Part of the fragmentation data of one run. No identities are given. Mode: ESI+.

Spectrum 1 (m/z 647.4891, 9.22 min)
150.127 : 28 / 231.124 : 33 / 235.202 : 48 / 251.127 : 42 / 263.198 : 28 / 278.138 : 34 / 313.265 : 31 / 333.204 : 35 / 335.225 : 84 / 336.224 : 34 /
359.016 : 30 / 391.254 : 64 / 399.429 : 31 / 421.240 : 30 / 533.377 : 138 / 559.471 : 28 / 562.421 : 30 / 571.494 : 40 / 583.513 : 32 / 585.493 : 34 /
587.460 : 50 / 609.511 : 48 / 610.408 : 28 / 630.522 : 28 / 643.492 : 35 / 644.476 : 138 / 645.481 : 297 / 647.487 : 1000

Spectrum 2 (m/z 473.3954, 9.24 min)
225.958 : 25 / 230.901 : 26 / 233.124 : 26 / 234.069 : 24 / 247.129 : 26 / 261.883 : 22 / 279.902 : 48 / 281.903 : 20 / 304.193 : 28 / 349.359 : 33 /
351.101 : 20 / 363.244 : 21 / 368.358 : 21 / 400.350 : 21 / 401.305 : 26 / 402.308 : 22 / 416.348 : 21 / 429.371 : 22 / 430.355 : 40 / 431.374 : 24 /
434.327 : 29 / 442.849 : 24 / 455.385 : 43 / 456.430 : 26 / 469.697 : 22 / 470.388 : 26 / 471.366 : 36 / 473.393 : 1000

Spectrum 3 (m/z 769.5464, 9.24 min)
161.141 : 44 / 235.178 : 39 / 239.233 : 33 / 241.196 : 48 / 257.252 : 41 / 259.211 : 39 / 277.218 : 389 / 278.222 : 75 / 295.225 : 77 / 313.275 : 642 /
314.278 : 111 / 351.253 : 406 / 352.250 : 143 / 369.268 : 60 / 549.351 : 34 / 587.460 : 33 / 588.477 : 42 / 589.482 : 1000 / 590.486 : 349 / 591.493 : 96 /
637.508 : 33 / 711.533 : 40 / 765.532 : 62 / 766.538 : 127 / 767.532 : 200

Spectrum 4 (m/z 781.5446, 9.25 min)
203.065 : 24 / 207.143 : 22 / 218.047 : 23 / 223.084 : 22 / 307.216 : 55 / 313.266 : 58 / 314.304 : 22 / 317.328 : 26 / 324.258 : 29 / 364.192 : 24 /
371.270 : 26 / 497.306 : 184 / 498.312 : 48 / 499.297 : 38 / 518.452 : 26 / 524.172 : 23 / 525.302 : 47 / 526.308 : 37 / 618.473 : 43 / 620.453 : 45 /
625.478 : 22 / 703.530 : 24 / 741.844 : 24 / 775.604 : 29 / 778.563 : 23 / 778.824 : 29 / 779.534 : 348 / 781.544 : 1000

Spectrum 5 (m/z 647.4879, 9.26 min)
177.088 : 32 / 203.147 : 20 / 229.151 : 23 / 233.153 : 25 / 283.148 : 29 / 308.320 : 21 / 331.191 : 24 / 333.208 : 22 / 334.212 : 22 / 335.223 : 54 /
336.214 : 30 / 408.272 : 21 / 487.412 : 25 / 489.432 : 27 / 499.460 : 25 / 519.364 : 80 / 533.386 : 34 / 534.379 : 34 / 546.456 : 42 / 556.511 : 29 /
585.497 : 30 / 586.488 : 24 / 587.483 : 21 / 627.512 : 21 / 643.454 : 35 / 644.456 : 189 / 645.481 : 324 / 647.487 : 1000

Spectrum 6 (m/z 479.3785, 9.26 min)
213.169 : 218 / 231.162 : 162 / 239.244 : 331 / 240.165 : 253 / 272.153 : 239 / 281.283 : 190 / 290.194 : 246 / 291.259 : 162 / 311.264 : 380 / 313.272 : 331 /
331.310 : 169 / 361.351 : 197 / 363.280 : 197 / 364.326 : 162 / 377.337 : 239 / 386.356 : 169 / 389.306 : 225 / 432.421 : 282 / 441.308 : 289 / 443.419 : 176 /
445.437 : 204 / 446.411 : 190 / 447.327 : 169 / 459.424 : 338 / 460.410 : 331 / 461.436 : 296 / 476.373 : 268 / 477.399 : 1000

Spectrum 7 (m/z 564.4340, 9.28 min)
233.228 : 105 / 244.092 : 70 / 245.114 : 76 / 263.130 : 148 / 264.139 : 68 / 267.119 : 68 / 281.297 : 91 / 282.283 : 658 / 283.286 : 152 / 299.310 : 87 /
310.309 : 318 / 396.348 : 68 / 428.783 : 78 / 438.006 : 72 / 460.346 : 83 / 476.421 : 89 / 504.433 : 131 / 505.441 : 161 / 520.535 : 87 / 530.502 : 78 /
543.470 : 72 / 545.502 : 70 / 546.414 : 1000 / 547.421 : 307 / 548.421 : 118 / 561.448 : 170 / 562.446 : 87 / 564.441 : 94

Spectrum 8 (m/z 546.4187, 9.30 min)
155.106 : 526 / 159.116 : 438 / 179.096 : 526 / 197.106 : 474 / 219.146 : 438 / 223.138 : 438 / 227.196 : 421 / 233.192 : 789 / 234.137 : 474 / 235.104 : 509 /
250.123 : 421 / 251.043 : 421 / 278.138 : 421 / 282.289 : 526 / 375.359 : 509 / 411.976 : 526 / 421.332 : 561 / 427.267 : 491 / 429.333 : 544 / 433.368 : 474 /
443.435 : 859 / 481.416 : 456 / 503.434 : 474 / 511.422 : 456 / 527.438 : 596 / 531.458 : 456 / 543.449 : 1000 / 544.464 : 825

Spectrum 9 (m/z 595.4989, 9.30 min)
199.142 : 194 / 204.184 : 549 / 210.152 : 257 / 249.077 : 194 / 271.137 : 347 / 283.264 : 354 / 310.309 : 1000 / 312.312 : 201 / 313.277 : 785 / 322.138 : 201 /
324.316 : 208 / 327.347 : 250 / 394.378 : 201 / 395.354 : 222 / 396.355 : 229 / 426.292 : 236 / 431.374 : 208 / 453.320 : 201 / 454.311 : 201 / 464.374 : 229 /
466.415 : 201 / 515.473 : 368 / 520.516 : 201 / 574.502 : 201 / 575.488 : 222 / 577.465 : 292 / 592.458 : 312 / 593.441 : 326

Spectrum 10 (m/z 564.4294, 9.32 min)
147.075 : 58 / 177.162 : 44 / 207.137 : 43 / 261.255 : 60 / 281.298 : 121 / 282.283 : 253 / 283.286 : 57 / 291.240 : 43 / 294.313 : 43 / 299.317 : 80 /
309.328 : 106 / 310.308 : 196 / 312.246 : 47 / 313.287 : 44 / 323.306 : 43 / 325.304 : 41 / 363.159 : 44 / 373.275 : 44 / 397.918 : 61 / 430.299 : 54 /
504.450 : 67 / 528.487 : 49 / 534.406 : 43 / 545.451 : 63 / 546.415 : 1000 / 547.417 : 300 / 548.433 : 98 / 561.466 : 121

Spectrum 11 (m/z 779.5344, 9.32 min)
150.129 : 67 / 207.091 : 67 / 229.074 : 64 / 256.128 : 67 / 283.211 : 64 / 313.272 : 71 / 366.365 : 73 / 389.317 : 64 / 412.343 : 67 / 413.336 : 69 /
417.310 : 69 / 432.235 : 64 / 450.447 : 73 / 477.419 : 64 / 497.309 : 109 / 498.320 : 96 / 523.290 : 89 / 523.389 : 67 / 588.451 : 98 / 605.520 : 93 /
654.613 : 67 / 717.548 : 82 / 726.552 : 69 / 728.604 : 67 / 775.586 : 102 / 776.560 : 204 / 777.583 : 144 / 779.538 : 1000

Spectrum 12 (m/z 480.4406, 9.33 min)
137.093 : 142 / 207.214 : 142 / 228.148 : 132 / 244.191 : 309 / 254.184 : 132 / 279.351 : 147 / 283.264 : 142 / 287.280 : 142 / 293.177 : 127 / 296.285 : 137 /
303.282 : 177 / 350.170 : 137 / 375.366 : 147 / 385.354 : 142 / 403.379 : 147 / 404.417 : 137 / 411.380 : 407 / 420.338 : 142 / 429.338 : 123 / 441.278 : 123 /
442.366 : 152 / 461.437 : 515 / 462.424 : 250 / 464.446 : 544 / 465.430 : 162 / 477.439 : 265 / 478.432 : 142 / 480.439 : 1000

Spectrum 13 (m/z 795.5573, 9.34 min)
195.177 : 6 / 278.149 : 6 / 313.267 : 32 / 314.202 : 6 / 314.278 : 12 / 315.276 : 7 / 321.243 : 16 / 475.316 : 6 / 497.307 : 179 / 498.311 : 46 /
499.316 : 7 / 539.315 : 72 / 540.322 : 21 / 612.899 : 8 / 633.514 : 9 / 676.638 : 6 / 699.562 : 8 / 702.702 : 7 / 749.526 : 21 / 750.535 : 6 /
751.526 : 10 / 751.913 : 6 / 778.556 : 7 / 791.523 : 75 / 792.531 : 78 / 793.543 : 53 / 795.558 : 1000

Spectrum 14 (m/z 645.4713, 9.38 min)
150.137 : 30 / 211.054 : 20 / 217.145 : 24 / 222.189 : 20 / 281.133 : 23 / 284.177 : 21 / 307.291 : 19 / 318.294 : 24 / 331.275 : 20 / 332.146 : 24 /
333.205 : 159 / 334.208 : 30 / 362.261 : 20 / 378.279 : 27 / 388.300 : 22 / 389.230 : 51 / 391.253 : 22 / 396.203 : 20 / 445.334 : 26 / 446.344 : 20 /
452.235 : 21 / 533.378 : 32 / 634.341 : 26 / 641.947 : 22 / 642.424 : 32 / 642.525 : 37 / 643.479 : 68 / 645.473 : 1000

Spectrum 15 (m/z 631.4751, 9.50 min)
177.091 : 505 / 193.121 : 324 / 194.125 : 83 / 207.102 : 41 / 223.131 : 118 / 249.151 : 39 / 265.178 : 444 / 266.187 : 85 / 295.189 : 954 / 296.189 : 211 /
311.220 : 122 / 337.236 : 1000 / 338.239 : 171 / 353.273 : 42 / 367.246 : 307 / 368.247 : 118 / 375.297 : 34 / 383.277 : 260 / 384.273 : 43 / 409.285 : 110 /
425.321 : 69 / 455.334 : 568 / 456.328 : 234 / 473.333 : 43 / 482.325 : 33 / 497.376 : 164 / 498.365 : 34 / 618.879 : 34

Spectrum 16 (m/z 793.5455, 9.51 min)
185.044 : 5 / 243.086 : 21 / 313.273 : 22 / 319.229 : 43 / 320.232 : 8 / 341.275 : 6 / 355.282 : 7 / 375.248 : 6 / 381.248 : 5 / 419.293 : 6 /
430.329 : 6 / 475.331 : 6 / 497.304 : 175 / 498.308 : 39 / 499.318 : 15 / 537.302 : 78 / 538.307 : 10 / 539.320 : 25 / 553.272 : 5 / 591.507 : 6 /
614.478 : 9 / 631.508 : 6 / 632.495 : 6 / 655.906 : 6 / 791.532 : 11 / 793.545 : 1000

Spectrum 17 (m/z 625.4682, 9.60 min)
159.084 : 58 / 201.162 : 53 / 235.026 : 47 / 247.922 : 51 / 268.987 : 51 / 303.304 : 49 / 309.973 : 51 / 313.281 : 43 / 319.182 : 62 / 329.977 : 43 /
350.313 : 45 / 351.966 : 66 / 353.949 : 45 / 373.977 : 45 / 393.974 : 96 / 413.964 : 45 / 467.779 : 49 / 477.991 : 45 / 498.986 : 45 / 540.003 : 184 /
540.994 : 75 / 558.039 : 69 / 563.545 : 47 / 584.498 : 45 / 622.029 : 1000 / 623.033 : 293 / 623.450 : 69 / 625.467 : 587

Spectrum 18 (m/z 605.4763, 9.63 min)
138.095 : 73 / 150.137 : 50 / 177.136 : 50 / 233.192 : 58 / 257.190 : 60 / 275.212 : 67 / 279.223 : 85 / 293.224 : 60 / 307.191 : 50 / 309.250 : 52 /
313.281 : 108 / 327.296 : 42 / 338.226 : 48 / 347.226 : 56 / 349.240 : 46 / 386.318 : 50 / 424.373 : 46 / 431.388 : 69 / 453.238 : 44 / 457.332 : 48 /
496.483 : 62 / 501.438 : 50 / 543.450 : 42 / 545.518 : 52 / 588.481 : 54 / 601.549 : 71 / 603.455 : 1000 / 605.473 : 996

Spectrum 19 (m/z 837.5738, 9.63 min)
151.115 : 38 / 223.093 : 42 / 227.052 : 38 / 271.239 : 46 / 278.159 : 46 / 313.265 : 38 / 337.230 : 61 / 352.787 : 49 / 374.162 : 66 / 422.471 : 49 /
513.486 : 65 / 519.353 : 38 / 521.403 : 38 / 539.317 : 258 / 540.324 : 89 / 561.444 : 46 / 579.317 : 38 / 581.332 : 121 / 583.275 : 40 / 708.425 : 46 /
725.733 : 47 / 748.648 : 40 / 764.375 : 82 / 774.666 : 46 / 817.614 : 51 / 834.531 : 49 / 835.571 : 567 / 837.570 : 1000

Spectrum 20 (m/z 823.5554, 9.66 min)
86.044 : 40 / 219.140 : 30 / 238.124 : 42 / 243.088 : 58 / 301.298 : 36 / 313.278 : 76 / 367.179 : 40 / 497.310 : 360 / 498.302 : 43 / 521.293 : 53 /
522.306 : 43 / 631.422 : 30 / 756.289 : 40 / 777.549 : 1000 / 778.556 : 455 / 779.551 : 176 / 780.573 : 64 / 781.595 : 45 / 811.446 : 47 / 819.560 : 63 /
820.563 : 39 / 821.552 : 31 / 823.559 : 472

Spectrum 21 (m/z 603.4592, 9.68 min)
165.138 : 19 / 257.262 : 20 / 259.034 : 17 / 275.254 : 17 / 291.195 : 132 / 293.215 : 17 / 305.317 : 18 / 313.275 : 23 / 347.223 : 55 / 349.228 : 49 /
384.666 : 21 / 386.343 : 16 / 436.414 : 20 / 455.297 : 22 / 481.541 : 22 / 489.421 : 20 / 499.214 : 23 / 514.411 : 19 / 543.462 : 19 / 544.476 : 32 /
560.070 : 17 / 561.308 : 20 / 585.531 : 16 / 586.519 : 20 / 599.474 : 23 / 600.456 : 18 / 601.481 : 23 / 603.458 : 1000

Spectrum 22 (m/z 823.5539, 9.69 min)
150.133 : 47 / 291.139 : 44 / 311.192 : 49 / 313.265 : 63 / 351.248 : 40 / 396.267 : 40 / 398.325 : 42 / 411.252 : 42 / 431.374 : 40 / 437.179 : 39 /
465.356 : 45 / 497.297 : 134 / 498.313 : 83 / 507.308 : 53 / 521.303 : 87 / 535.278 : 37 / 535.396 : 39 / 634.405 : 53 / 662.513 : 40 / 683.403 : 47 /
719.547 : 50 / 749.503 : 44 / 777.544 : 1000 / 778.541 : 270 / 779.531 : 113 / 780.556 : 66 / 821.599 : 105 / 823.558 : 296

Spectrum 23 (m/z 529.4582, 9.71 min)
215.186 : 213 / 232.220 : 279 / 257.211 : 197 / 262.751 : 131 / 267.160 : 164 / 270.274 : 262 / 273.238 : 148 / 276.270 : 262 / 309.228 : 672 / 337.277 : 377 /
338.273 : 213 / 350.122 : 377 / 356.292 : 393 / 371.786 : 164 / 384.303 : 442 / 412.378 : 262 / 418.445 : 311 / 429.351 : 295 / 435.382 : 361 / 447.395 : 148 /
451.435 : 180 / 463.844 : 377 / 487.280 : 180 / 492.472 : 377 / 498.431 : 426 / 513.481 : 197 / 526.489 : 786 / 527.423 : 1000

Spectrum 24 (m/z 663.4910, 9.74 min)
253.107 : 37 / 293.209 : 85 / 310.327 : 32 / 334.235 : 44 / 335.238 : 34 / 393.265 : 47 / 403.340 : 42 / 409.225 : 33 / 421.265 : 308 / 422.279 : 54 /
439.274 : 33 / 459.366 : 32 / 463.405 : 33 / 472.284 : 34 / 489.378 : 36 / 495.245 : 31 / 573.592 : 43 / 576.457 : 138 / 577.458 : 37 / 602.481 : 32 /
617.437 : 33 / 643.509 : 39 / 645.464 : 108 / 646.495 : 68 / 659.486 : 37 / 660.517 : 34 / 661.507 : 60 / 663.492 : 1000

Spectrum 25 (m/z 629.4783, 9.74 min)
181.086 : 41 / 187.027 : 35 / 195.133 : 51 / 222.161 : 45 / 233.192 : 43 / 234.147 : 39 / 249.178 : 51 / 254.072 : 47 / 284.274 : 41 / 315.186 : 62 /
330.266 : 78 / 335.336 : 53 / 350.253 : 45 / 373.297 : 64 / 487.448 : 56 / 505.429 : 41 / 529.454 : 39 / 532.392 : 33 / 570.604 : 53 / 571.484 : 95 /
577.538 : 41 / 587.585 : 33 / 593.953 : 33 / 611.385 : 33 / 625.478 : 33 / 626.490 : 93 / 627.494 : 68 / 629.476 : 1000

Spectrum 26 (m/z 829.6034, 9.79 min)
213.143 : 57 / 227.173 : 59 / 233.222 : 46 / 239.040 : 52 / 248.153 : 46 / 377.267 : 40 / 383.130 : 43 / 386.180 : 45 / 410.283 : 46 / 442.259 : 40 /
490.366 : 46 / 505.371 : 43 / 512.331 : 43 / 548.470 : 46 / 553.902 : 41 / 561.323 : 45 / 605.489 : 40 / 659.896 : 40 / 660.502 : 40 / 669.416 : 96 /
700.557 : 72 / 738.254 : 40 / 771.795 : 41 / 781.565 : 46 / 825.569 : 64 / 826.604 : 86 / 827.637 : 57 / 829.602 : 1000

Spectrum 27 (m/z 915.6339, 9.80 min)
177.091 : 508 / 193.120 : 173 / 207.103 : 147 / 208.104 : 140 / 223.137 : 186 / 253.146 : 300 / 254.146 : 166 / 283.151 : 160 / 295.192 : 831 / 325.201 : 515 /
326.204 : 150 / 337.235 : 274 / 367.250 : 469 / 371.242 : 792 / 372.246 : 202 / 385.262 : 130 / 386.105 : 111 / 413.283 : 1000 / 414.298 : 277 / 415.139 : 101 /
443.296 : 127 / 455.332 : 805 / 456.334 : 215 / 527.373 : 98 / 629.630 : 111 / 633.394 : 98 / 841.582 : 94 / 913.713 : 215

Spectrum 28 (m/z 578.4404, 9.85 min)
167.102 : 94 / 186.086 : 81 / 188.098 : 211 / 189.098 : 69 / 240.125 : 94 / 246.218 : 142 / 249.097 : 77 / 257.109 : 118 / 282.283 : 85 / 296.257 : 102 /
309.328 : 81 / 310.321 : 138 / 325.295 : 203 / 327.319 : 89 / 339.305 : 85 / 348.288 : 122 / 428.242 : 106 / 445.378 : 94 / 453.225 : 77 / 455.412 : 98 /
473.351 : 98 / 499.513 : 150 / 558.503 : 98 / 563.526 : 118 / 575.398 : 106 / 575.447 : 199 / 576.864 : 73 / 578.434 : 1000

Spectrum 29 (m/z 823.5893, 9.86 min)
177.094 : 60 / 253.178 : 43 / 267.254 : 33 / 294.204 : 40 / 319.216 : 43 / 342.306 : 37 / 351.292 : 40 / 373.102 : 42 / 421.894 : 39 / 470.319 : 29 /
499.407 : 33 / 515.308 : 29 / 525.334 : 276 / 526.344 : 104 / 537.301 : 74 / 539.315 : 91 / 540.330 : 59 / 587.585 : 29 / 599.434 : 29 / 619.910 : 31 /
639.505 : 33 / 665.524 : 42 / 729.396 : 54 / 782.385 : 43 / 802.657 : 36 / 817.881 : 31 / 821.576 : 812 / 823.589 : 1000

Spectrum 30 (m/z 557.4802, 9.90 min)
151.130 : 93 / 237.112 : 89 / 250.054 : 71 / 261.030 : 76 / 264.282 : 80 / 269.206 : 44 / 319.034 : 156 / 321.098 : 71 / 321.841 : 53 / 331.321 : 84 /
333.122 : 84 / 334.240 : 107 / 385.204 : 102 / 445.078 : 71 / 456.378 : 71 / 461.116 : 102 / 470.430 : 40 / 476.032 : 67 / 481.374 : 89 / 499.442 : 67 /
522.495 : 36 / 536.533 : 62 / 549.560 : 93 / 554.420 : 58 / 555.467 : 133 / 555.681 : 67 / 557.485 : 1000

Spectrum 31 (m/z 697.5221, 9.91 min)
173.096 : 39 / 227.206 : 28 / 280.289 : 33 / 296.274 : 51 / 300.270 : 33 / 311.294 : 31 / 326.270 : 28 / 351.232 : 38 / 352.356 : 36 / 373.336 : 33 /
374.174 : 41 / 389.280 : 36 / 402.291 : 31 / 446.788 : 34 / 447.381 : 29 / 500.482 : 33 / 555.313 : 41 / 562.517 : 49 / 595.523 : 41 / 596.441 : 34 /
627.744 : 49 / 640.586 : 29 / 669.494 : 41 / 693.470 : 36 / 694.600 : 31 / 695.526 : 34 / 695.687 : 31 / 697.520 : 1000

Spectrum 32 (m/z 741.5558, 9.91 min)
122.834 : 81 / 136.087 : 60 / 150.126 : 116 / 256.271 : 60 / 273.122 : 70 / 324.316 : 67 / 335.196 : 63 / 385.204 : 60 / 387.258 : 74 / 410.374 : 88 /
412.196 : 67 / 415.036 : 67 / 504.419 : 67 / 539.445 : 81 / 546.426 : 81 / 557.554 : 70 / 585.531 : 63 / 593.471 : 85 / 600.527 : 113 / 611.559 : 70 /
672.598 : 67 / 681.568 : 60 / 684.537 : 63 / 722.560 : 63 / 723.577 : 70 / 738.621 : 99 / 739.556 : 148 / 741.549 : 1000

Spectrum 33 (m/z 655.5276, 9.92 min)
251.236 : 337 / 262.255 : 106 / 269.301 : 134 / 280.264 : 317 / 281.261 : 150 / 298.274 : 138 / 308.258 : 211 / 309.256 : 244 / 326.284 : 118 / 345.194 : 118 /
351.304 : 183 / 367.289 : 106 / 379.334 : 110 / 387.283 : 122 / 388.200 : 102 / 393.301 : 102 / 395.290 : 297 / 396.279 : 126 / 411.317 : 138 / 413.312 : 289 /
414.296 : 118 / 431.321 : 118 / 441.709 : 142 / 501.481 : 106 / 531.906 : 130 / 652.919 : 130 / 653.468 : 114 / 655.522 : 1000

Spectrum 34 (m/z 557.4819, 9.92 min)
259.188 : 186 / 263.143 : 314 / 280.268 : 271 / 298.175 : 157 / 301.044 : 100 / 366.788 : 114 / 421.345 : 428 / 483.348 : 386 / 501.424 : 414 / 509.939 : 257 /
511.365 : 271 / 514.382 : 271 / 536.488 : 257 / 543.495 : 329 / 549.635 : 114 / 553.212 : 229 / 554.509 : 443 / 554.758 : 100 / 555.208 : 186 / 555.473 : 500 /
557.487 : 1000

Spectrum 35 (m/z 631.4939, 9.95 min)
302.250 : 59 / 316.228 : 49 / 318.203 : 26 / 320.242 : 31 / 321.212 : 33 / 339.270 : 43 / 363.183 : 47 / 386.218 : 39 / 423.349 : 41 / 427.398 : 33 /
429.377 : 35 / 477.424 : 61 / 515.481 : 28 / 543.435 : 33 / 545.414 : 47 / 559.135 : 28 / 560.508 : 29 / 571.514 : 39 / 572.494 : 65 / 573.516 : 22 /
576.543 : 59 / 587.446 : 22 / 593.487 : 24 / 615.332 : 24 / 628.513 : 57 / 628.686 : 28 / 629.533 : 69 / 631.492 : 1000

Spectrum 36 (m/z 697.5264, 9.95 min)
150.129 : 169 / 171.055 : 118 / 263.205 : 124 / 280.257 : 146 / 293.275 : 141 / 295.254 : 157 / 306.242 : 107 / 342.271 : 101 / 347.194 : 146 / 355.282 : 124 /
369.332 : 101 / 391.182 : 107 / 395.277 : 135 / 399.318 : 163 / 411.200 : 118 / 433.018 : 107 / 492.429 : 135 / 500.440 : 101 / 540.334 : 197 / 544.506 : 118 /
597.562 : 101 / 611.464 : 112 / 614.463 : 107 / 635.513 : 107 / 671.524 : 101 / 681.588 : 124 / 695.513 : 270 / 697.528 : 1000

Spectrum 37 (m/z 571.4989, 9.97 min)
228.177 : 63 / 267.067 : 126 / 286.071 : 58 / 288.199 : 117 / 313.682 : 53 / 322.356 : 97 / 331.228 : 214 / 348.323 : 121 / 377.325 : 102 / 408.375 : 49 /
427.319 : 92 / 497.364 : 68 / 503.439 : 107 / 514.454 : 53 / 537.271 : 146 / 556.456 : 78 / 566.606 : 73 / 567.456 : 78 / 568.474 : 175 / 568.804 : 53 /
569.468 : 175 / 571.504 : 1000

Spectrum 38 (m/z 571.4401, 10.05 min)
143.106 : 54 / 251.235 : 30 / 286.147 : 56 / 291.158 : 126 / 335.979 : 23 / 367.215 : 33 / 368.793 : 49 / 387.835 : 35 / 393.265 : 61 / 396.292 : 37 /
431.321 : 37 / 487.308 : 44 / 517.437 : 23 / 533.481 : 23 / 537.478 : 49 / 550.517 : 40 / 554.532 : 47 / 556.486 : 75 / 559.241 : 26 / 567.477 : 134 /
568.466 : 136 / 568.626 : 30 / 569.490 : 159 / 569.797 : 16 / 571.432 : 1000

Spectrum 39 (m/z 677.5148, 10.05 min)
265.257 : 60 / 271.103 : 74 / 293.242 : 92 / 348.268 : 205 / 349.288 : 60 / 364.217 : 106 / 366.275 : 92 / 412.365 : 57 / 421.253 : 205 / 433.300 : 102 /
435.281 : 124 / 452.302 : 67 / 465.438 : 95 / 467.241 : 78 / 536.488 : 78 / 557.448 : 120 / 590.470 : 191 / 604.611 : 74 / 615.559 : 81 / 619.577 : 85 /
634.421 : 67 / 637.443 : 57 / 644.625 : 106 / 657.573 : 78 / 660.477 : 74 / 674.542 : 99 / 675.525 : 484 / 677.509 : 1000

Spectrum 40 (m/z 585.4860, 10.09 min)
237.102 : 62 / 241.134 : 58 / 255.242 : 65 / 284.263 : 103 / 291.203 : 99 / 300.303 : 89 / 325.258 : 106 / 353.194 : 31 / 377.362 : 55 / 441.307 : 106 /
455.344 : 82 / 495.489 : 62 / 507.236 : 65 / 510.486 : 86 / 523.355 : 72 / 538.232 : 65 / 539.904 : 55 / 550.547 : 27 / 565.484 : 68 / 569.554 : 55 /
580.176 : 31 / 582.374 : 106 / 582.512 : 27 / 583.472 : 62 / 585.487 : 1000

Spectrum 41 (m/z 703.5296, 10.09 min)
150.137 : 73 / 177.091 : 571 / 193.126 : 283 / 223.093 : 79 / 265.179 : 842 / 266.177 : 344 / 281.205 : 125 / 306.130 : 82 / 337.238 : 678 / 338.233 : 331 /
339.241 : 85 / 353.263 : 176 / 354.273 : 158 / 397.333 : 82 / 400.312 : 85 / 410.283 : 125 / 425.319 : 1000 / 426.337 : 164 / 427.332 : 76 / 497.378 : 112 /
572.472 : 119 / 592.478 : 79 / 634.518 : 76 / 641.554 : 82 / 682.537 : 94 / 685.492 : 109 / 699.591 : 85 / 700.566 : 122

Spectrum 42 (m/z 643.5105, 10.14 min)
177.091 : 327 / 193.123 : 261 / 194.131 : 43 / 210.157 : 30 / 265.183 : 54 / 337.234 : 760 / 338.235 : 128 / 353.266 : 117 / 354.269 : 43 / 355.248 : 45 /
409.290 : 71 / 410.286 : 46 / 497.378 : 1000 / 498.381 : 190 / 641.530 : 31

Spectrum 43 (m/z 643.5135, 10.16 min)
177.089 : 301 / 179.114 : 68 / 191.111 : 78 / 193.122 : 340 / 194.128 : 117 / 263.119 : 64 / 265.181 : 137 / 286.125 : 71 / 311.281 : 61 / 319.216 : 56 /
323.215 : 90 / 337.236 : 1000 / 338.250 : 139 / 347.278 : 59 / 353.270 : 108 / 387.293 : 139 / 391.245 : 86 / 409.296 : 225 / 410.299 : 59 / 497.381 : 763 /
498.379 : 523 / 499.394 : 61 / 533.451 : 68 / 591.330 : 68 / 627.552 : 59 / 641.376 : 71 / 641.543 : 112 / 643.514 : 200

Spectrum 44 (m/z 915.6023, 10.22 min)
239.829 : 23 / 295.177 : 20 / 313.265 : 52 / 347.085 : 29 / 349.097 : 20 / 365.081 : 32 / 398.223 : 26 / 406.123 : 21 / 431.387 : 21 / 460.350 : 22 /
497.309 : 32 / 498.320 : 23 / 578.473 : 29 / 633.779 : 28 / 659.367 : 199 / 660.355 : 51 / 661.357 : 21 / 724.514 : 24 / 753.535 : 41 / 757.622 : 20 /
777.525 : 20 / 782.154 : 34 / 854.884 : 22 / 880.420 : 22 / 897.608 : 22 / 913.618 : 38 / 913.754 : 26 / 915.600 : 1000

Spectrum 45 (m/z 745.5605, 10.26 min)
152.064 : 413 / 189.011 : 333 / 204.011 : 460 / 207.137 : 397 / 273.174 : 318 / 294.040 : 318 / 318.237 : 365 / 352.272 : 413 / 379.123 : 413 / 413.297 : 381 /
419.275 : 381 / 433.304 : 571 / 438.193 : 318 / 522.277 : 333 / 567.426 : 381 / 575.495 : 524 / 589.502 : 333 / 620.656 : 333 / 627.568 : 318 / 644.463 : 318 /
649.587 : 318 / 671.552 : 413 / 673.623 : 333 / 698.365 : 333 / 709.411 : 333 / 741.711 : 524 / 742.607 : 635 / 743.567 : 1000

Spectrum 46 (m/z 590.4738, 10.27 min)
247.069 : 11 / 260.009 : 8 / 277.214 : 8 / 279.245 : 7 / 281.176 : 14 / 307.314 : 11 / 310.298 : 7 / 313.299 : 7 / 327.326 : 7 / 333.797 : 8 /
335.313 : 11 / 343.250 : 7 / 348.255 : 58 / 349.269 : 10 / 367.247 : 9 / 403.276 : 7 / 420.173 : 7 / 481.220 : 7 / 529.439 : 7 / 530.525 : 7 /
531.025 : 14 / 533.444 : 16 / 550.592 : 7 / 586.555 : 11 / 587.539 : 53 / 588.380 : 15 / 588.543 : 22 / 590.474 : 1000

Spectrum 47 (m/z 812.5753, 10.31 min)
122.855 : 34 / 150.131 : 1000 / 151.133 : 98 / 316.182 : 34 / 351.423 : 34 / 387.873 : 31 / 809.578 : 57 / 812.586 : 33

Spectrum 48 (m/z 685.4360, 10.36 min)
193.081 : 61 / 194.981 : 100 / 251.204 : 68 / 311.282 : 39 / 355.234 : 44 / 372.167 : 39 / 386.342 : 95 / 387.346 : 100 / 391.321 : 68 / 392.280 : 44 /
398.668 : 51 / 401.397 : 66 / 430.170 : 44 / 450.893 : 39 / 457.359 : 54 / 471.453 : 75 / 484.483 : 58 / 552.328 : 46 / 588.512 : 51 / 626.626 : 54 /
627.546 : 51 / 653.525 : 39 / 665.557 : 44 / 666.676 : 44 / 677.451 : 56 / 682.630 : 83 / 683.541 : 146 / 685.433 : 1000

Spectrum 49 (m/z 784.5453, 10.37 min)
220.984 : 321 / 283.260 : 296 / 313.299 : 271 / 319.148 : 321 / 321.189 : 346 / 322.218 : 271 / 325.189 : 358 / 333.273 : 370 / 385.283 : 309 / 433.243 : 333 /
435.302 : 284 / 490.338 : 296 / 495.257 : 284 / 499.271 : 309 / 528.428 : 358 / 562.698 : 444 / 575.487 : 395 / 578.365 : 284 / 607.389 : 852 / 608.378 : 519 /
613.493 : 1000 / 615.481 : 271 / 663.463 : 420 / 664.435 : 309 / 695.387 : 358 / 696.487 : 383 / 739.623 : 309 / 782.767 : 420

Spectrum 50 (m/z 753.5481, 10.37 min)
289.120 : 17 / 289.261 : 21 / 298.054 : 15 / 313.265 : 15 / 320.287 : 22 / 361.218 : 17 / 407.422 : 19 / 441.294 : 24 / 447.300 : 21 / 457.428 : 18 /
471.412 : 15 / 497.298 : 21 / 498.360 : 15 / 645.078 : 31 / 653.313 : 18 / 709.373 : 33 / 710.376 : 39 / 710.598 : 20 / 711.372 : 64 / 735.589 : 22 /
737.689 : 19 / 748.560 : 17 / 749.482 : 35 / 750.017 : 18 / 750.558 : 19 / 751.480 : 32 / 751.587 : 35 / 753.547 : 1000

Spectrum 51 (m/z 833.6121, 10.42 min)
176.128 : 30 / 207.100 : 36 / 221.221 : 30 / 226.160 : 32 / 254.143 : 30 / 273.195 : 28 / 284.263 : 46 / 333.215 : 27 / 372.179 : 31 / 385.266 : 31 /
431.387 : 34 / 485.297 : 27 / 491.369 : 28 / 505.228 : 26 / 539.314 : 26 / 565.545 : 31 / 583.259 : 30 / 612.552 : 31 / 677.450 : 37 / 732.549 : 26 /
752.262 : 31 / 787.475 : 31 / 818.744 : 28 / 830.500 : 26 / 830.640 : 45 / 831.629 : 76 / 831.856 : 28 / 833.614 : 1000

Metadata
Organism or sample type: Cyanobacteria
Mass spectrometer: microTOF LC
Preparation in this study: Crude extracts and 75% and 100% MeOH fractions after C8 chromatography; analysed by LC-MS on a microTOF LC instrument.
Method: microTOF LC
Material: culture extract
Setting: freshwater
Project: Freshwater Cyanobacteria Crudes and Fractions University of Hawaii at Manoa
Repository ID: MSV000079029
